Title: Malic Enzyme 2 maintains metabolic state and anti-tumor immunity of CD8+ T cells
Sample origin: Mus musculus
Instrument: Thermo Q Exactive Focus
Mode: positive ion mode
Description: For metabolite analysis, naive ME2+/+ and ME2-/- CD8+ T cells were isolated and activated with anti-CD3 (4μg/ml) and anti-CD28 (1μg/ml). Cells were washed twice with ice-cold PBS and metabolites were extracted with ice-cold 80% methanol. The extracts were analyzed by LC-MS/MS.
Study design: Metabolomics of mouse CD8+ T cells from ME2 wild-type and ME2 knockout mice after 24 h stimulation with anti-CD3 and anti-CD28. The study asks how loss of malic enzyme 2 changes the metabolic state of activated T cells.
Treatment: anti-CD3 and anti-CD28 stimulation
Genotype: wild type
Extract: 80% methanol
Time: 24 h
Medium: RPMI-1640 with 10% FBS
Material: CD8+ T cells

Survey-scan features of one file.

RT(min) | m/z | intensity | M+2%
15.30 | 690.994 | 2.8e7 | -
15.30 | 731.996 | 2.5e7 | -
15.30 | 937.003 | 8.6e6 | -
15.30 | 720.517 | 5.8e6 | -
15.30 | 802.519 | 5.7e6 | -
15.30 | 761.518 | 5.6e6 | -
15.30 | 683.986 | 4.6e6 | -
15.30 | 770.962 | 4.1e6 | -
15.30 | 925.523 | 3.7e6 | -
15.30 | 636.976 | 3.3e6 | -
15.30 | 949.485 | 3.2e6 | -
15.30 | 843.475 | 2.6e6 | -
15.32 | 761.016 | 1.3e8 | -
15.32 | 843.019 | 8.3e7 | -
15.32 | 567.989 | 5.2e7 | -
15.32 | 925.022 | 3.4e7 | -
15.32 | 680.017 | 3.2e7 | -
15.32 | 866.980 | 2.6e7 | -
15.32 | 884.021 | 1.2e7 | -
15.32 | 773.499 | 8.6e6 | -
15.32 | 763.022 | 7.6e6 | -
15.32 | 714.955 | 6.6e6 | -
15.32 | 884.522 | 6.4e6 | -
15.32 | 84.557 | 6.3e6 | -
15.32 | 666.986 | 5.4e6 | -
15.32 | 650.996 | 4.8e6 | -
15.32 | 93.669 | 3.9e6 | -
15.32 | 748.990 | 3.8e6 | -
15.32 | 978.506 | 3.2e6 | -
15.32 | 888.994 | 3.1e6 | -
15.32 | 544.483 | 2.9e6 | -
15.32 | 871.994 | 2.6e6 | -
15.34 | 948.984 | 1.4e7 | -
15.34 | 625.985 | 6.3e6 | -
15.34 | 744.478 | 5.9e6 | -
15.34 | 896.503 | 4.8e6 | -
15.34 | 830.991 | 3.0e6 | -
15.34 | 419.992 | 2.6e6 | -
15.35 | 104.992 | 4.1e8 | -
15.35 | 374.962 | 6.1e7 | -
15.35 | 284.972 | 7.7e6 | -
15.35 | 268.989 | 6.2e6 | -
15.35 | 796.958 | 5.2e6 | -
15.35 | 530.981 | 3.6e6 | -
15.35 | 490.960 | 3.0e6 | -
15.37 | 292.959 | 9.8e7 | -
15.37 | 128.953 | 9.0e7 | -
15.37 | 226.988 | 5.6e7 | -
15.37 | 644.933 | 1.2e7 | -
15.37 | 562.930 | 1.1e7 | -
15.37 | 726.936 | 9.9e6 | -
15.37 | 808.939 | 8.2e6 | -
15.37 | 144.985 | 8.0e6 | -
15.37 | 496.958 | 7.9e6 | -
15.37 | 591.951 | 7.3e6 | -
15.37 | 509.947 | 7.2e6 | -
15.37 | 550.949 | 6.5e6 | -
15.37 | 414.955 | 6.4e6 | -
15.37 | 632.952 | 6.4e6 | -
15.37 | 578.961 | 5.2e6 | -
15.37 | 269.009 | 4.9e6 | -
15.37 | 448.978 | 4.7e6 | -
15.37 | 468.946 | 4.2e6 | -
15.37 | 890.942 | 3.9e6 | -
15.37 | 366.975 | 3.1e6 | -
15.37 | 622.951 | 2.9e6 | -
15.37 | 269.994 | 2.7e6 | -
15.37 | 603.931 | 2.6e6 | -
15.39 | 104.992 | 3.1e8 | -
15.39 | 250.949 | 1.5e7 | -
15.39 | 332.952 | 1.2e7 | -
15.39 | 480.927 | 1.1e7 | -
15.39 | 398.923 | 9.7e6 | -
15.39 | 316.921 | 7.8e6 | -
15.39 | 262.981 | 4.5e6 | -
15.39 | 458.944 | 2.7e6 | -
15.39 | 438.916 | 2.6e6 | -
15.41 | 128.953 | 6.9e7 | -
15.43 | 234.918 | 4.5e6 | -
15.43 | 274.910 | 3.7e6 | -
15.43 | 180.978 | 2.7e6 | -
15.48 | 184.073 | 4.3e6 | -
15.52 | 104.992 | 1.8e7 | -
15.55 | 74.096 | 3.1e6 | -
15.57 | 104.992 | 1.5e7 | -
15.67 | 140.002 | 7.4e6 | -
15.69 | 128.954 | 7.2e6 | -
15.76 | 104.992 | 7.6e6 | -
15.76 | 158.012 | 3.3e6 | -
15.87 | 104.992 | 4.6e6 | -
15.92 | 399.144 | 2.6e6 | 5
15.98 | 140.002 | 8.7e6 | -
16.06 | 181.028 | 4.3e6 | -
16.09 | 158.012 | 4.3e6 | -
16.12 | 140.002 | 9.9e6 | -
16.13 | 128.953 | 2.5e6 | -
16.16 | 140.002 | 1.0e7 | -
16.19 | 140.002 | 1.1e7 | -
16.19 | 181.028 | 4.4e6 | -
16.19 | 72.081 | 3.0e6 | -
16.35 | 140.002 | 1.2e7 | -
16.61 | 181.028 | 4.8e6 | -
16.71 | 140.002 | 1.2e7 | -
16.71 | 158.012 | 5.6e6 | -
16.71 | 181.028 | 4.7e6 | -
16.71 | 98.975 | 2.5e6 | -
16.85 | 140.002 | 1.2e7 | -
17.00 | 133.097 | 4.7e6 | -
17.02 | 116.071 | 4.5e6 | -
17.08 | 72.081 | 5.0e6 | -
17.09 | 140.002 | 1.1e7 | -
17.12 | 181.028 | 4.2e6 | -
17.23 | 140.002 | 1.2e7 | -
17.37 | 72.081 | 4.9e6 | -
17.59 | 175.119 | 6.7e7 | -
17.73 | 72.081 | 4.9e6 | -
17.84 | 72.081 | 4.9e6 | -
17.93 | 158.012 | 4.8e6 | -
17.99 | 72.081 | 4.8e6 | -
18.00 | 181.028 | 3.5e6 | -
18.15 | 72.081 | 4.7e6 | -
18.20 | 72.081 | 4.7e6 | -
18.22 | 140.002 | 1.1e7 | -
18.25 | 72.081 | 4.4e6 | -
18.44 | 158.012 | 5.0e6 | -
18.46 | 72.081 | 4.6e6 | -
18.57 | 140.002 | 1.1e7 | -
18.83 | 72.081 | 4.4e6 | -
18.87 | 140.002 | 1.1e7 | -
18.87 | 158.013 | 4.9e6 | -
18.93 | 140.002 | 1.0e7 | -
18.98 | 72.081 | 3.9e6 | -
19.10 | 158.013 | 4.8e6 | -
19.10 | 72.081 | 4.3e6 | -
19.21 | 140.002 | 1.0e7 | -
19.25 | 158.013 | 4.8e6 | -
19.34 | 158.013 | 4.8e6 | -
19.43 | 142.035 | 2.5e6 | -
19.69 | 72.081 | 3.8e6 | -
19.72 | 149.023 | 2.5e6 | -
19.74 | 140.002 | 9.6e6 | -
19.77 | 140.002 | 9.3e6 | -
19.77 | 158.013 | 4.6e6 | -
19.77 | 72.081 | 3.9e6 | -
19.83 | 72.081 | 3.4e6 | -
19.88 | 72.081 | 4.1e6 | -
19.89 | 149.023 | 2.4e6 | -
19.94 | 200.023 | 2.7e6 | -
20.00 | 72.081 | 3.9e6 | -
20.01 | 140.002 | 8.8e6 | -
20.06 | 72.081 | 3.9e6 | -
20.16 | 72.081 | 3.7e6 | -
20.18 | 140.002 | 8.4e6 | -
20.23 | 142.035 | 2.9e6 | -
20.24 | 72.081 | 3.6e6 | -
20.39 | 72.081 | 3.6e6 | -
20.41 | 142.035 | 2.8e6 | -
20.47 | 72.081 | 3.5e6 | -
20.53 | 142.035 | 2.7e6 | -
20.56 | 149.023 | 2.7e6 | -
20.59 | 163.039 | 3.2e6 | -
20.61 | 72.081 | 3.3e6 | -
20.68 | 142.035 | 2.8e6 | -
20.77 | 149.023 | 2.7e6 | -
20.82 | 149.023 | 2.7e6 | -
20.83 | 140.002 | 6.5e6 | -
20.88 | 163.039 | 3.6e6 | -
20.99 | 142.035 | 2.5e6 | -
21.06 | 163.039 | 4.0e6 | -
21.23 | 140.002 | 5.3e6 | -
21.31 | 149.023 | 2.9e6 | -
21.66 | 140.002 | 4.5e6 | -
21.93 | 72.081 | 2.5e6 | -
22.14 | 163.039 | 4.8e6 | -
22.28 | 149.023 | 2.9e6 | -
24.84 | 149.023 | 2.8e6 | -
24.88 | 163.039 | 5.0e6 | -
24.93 | 239.001 | 4.9e6 | -
25.02 | 161.024 | 8.0e6 | 4
25.02 | 163.039 | 5.2e6 | -
25.02 | 135.080 | 2.6e6 | -
25.03 | 252.069 | 4.0e6 | -
25.20 | 149.023 | 4.2e6 | -
25.20 | 279.159 | 3.1e6 | -
25.25 | 282.279 | 2.7e6 | -
25.31 | 338.342 | 1.2e7 | 3
25.31 | 360.324 | 3.3e6 | -
25.66 | 97.076 | 2.9e6 | -
25.84 | 97.076 | 3.8e6 | -
